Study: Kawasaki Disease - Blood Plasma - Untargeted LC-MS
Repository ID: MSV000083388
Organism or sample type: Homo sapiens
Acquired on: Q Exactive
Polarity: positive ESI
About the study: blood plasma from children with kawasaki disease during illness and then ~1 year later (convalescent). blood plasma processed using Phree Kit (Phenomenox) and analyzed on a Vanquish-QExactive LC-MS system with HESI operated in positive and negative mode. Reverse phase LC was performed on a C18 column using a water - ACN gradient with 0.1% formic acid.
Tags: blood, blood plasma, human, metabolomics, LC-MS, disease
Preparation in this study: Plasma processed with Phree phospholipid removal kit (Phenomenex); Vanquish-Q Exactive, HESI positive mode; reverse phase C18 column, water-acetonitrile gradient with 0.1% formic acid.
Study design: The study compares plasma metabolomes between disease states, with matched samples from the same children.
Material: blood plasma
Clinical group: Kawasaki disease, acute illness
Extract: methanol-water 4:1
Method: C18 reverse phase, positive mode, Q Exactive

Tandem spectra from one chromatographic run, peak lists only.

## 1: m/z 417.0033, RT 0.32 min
[62.9823]=5
[91.8824]=3
[135.0032]=3
[199.9908]=31
[255.0333]=11
[323.0202]=5
[337.0364]=7
[353.0335]=3
[359.0446]=10
[381.0264]=100

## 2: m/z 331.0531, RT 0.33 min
[56.9654]=27
[109.9910]=3
[125.1077]=10
[128.0028]=3
[130.0179]=3
[142.0176]=5
[144.0334]=4
[146.0126]=4
[155.0495]=3
[164.0233]=10
[172.0277]=6
[181.0651]=10
[183.0440]=3
[197.0600]=4
[199.0755]=19
[200.0236]=5
[201.0546]=8
[207.0445]=3
[213.0556]=3
[217.0865]=9
[225.0552]=60
[231.0661]=5
[243.0657]=56
[261.0763]=14
[269.0449]=30
[287.0555]=76
[305.0660]=23
[331.0522]=100

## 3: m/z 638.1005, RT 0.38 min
[132.0658]=33
[160.0607]=100
[293.0983]=58

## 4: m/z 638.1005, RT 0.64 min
[50.0491]=4
[132.0658]=25
[160.0608]=100
[165.1623]=6
[268.0302]=6
[293.0994]=50
[358.2551]=7

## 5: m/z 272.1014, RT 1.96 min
[80.0109]=9
[81.0186]=3
[84.9599]=10
[91.8850]=4
[101.0586]=3
[174.9007]=7
[192.9106]=11
[200.0558]=5
[220.9060]=4
[248.9013]=7
[272.1011]=100

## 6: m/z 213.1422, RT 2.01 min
[84.0293]=5
[84.0338]=7
[123.0347]=6
[129.0480]=21
[131.9299]=11
[145.0431]=30
[149.9408]=10
[179.1372]=5
[195.1315]=19
[195.9500]=5
[197.1110]=11
[213.1421]=100

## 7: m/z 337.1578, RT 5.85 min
[72.9376]=4
[89.1013]=3
[91.8832]=5
[141.9685]=4
[179.0532]=5
[205.0686]=4
[251.0743]=9
[253.0889]=11
[271.1002]=24
[273.1152]=47
[291.1256]=100
[296.1323]=11
[309.1365]=6
[314.1416]=19
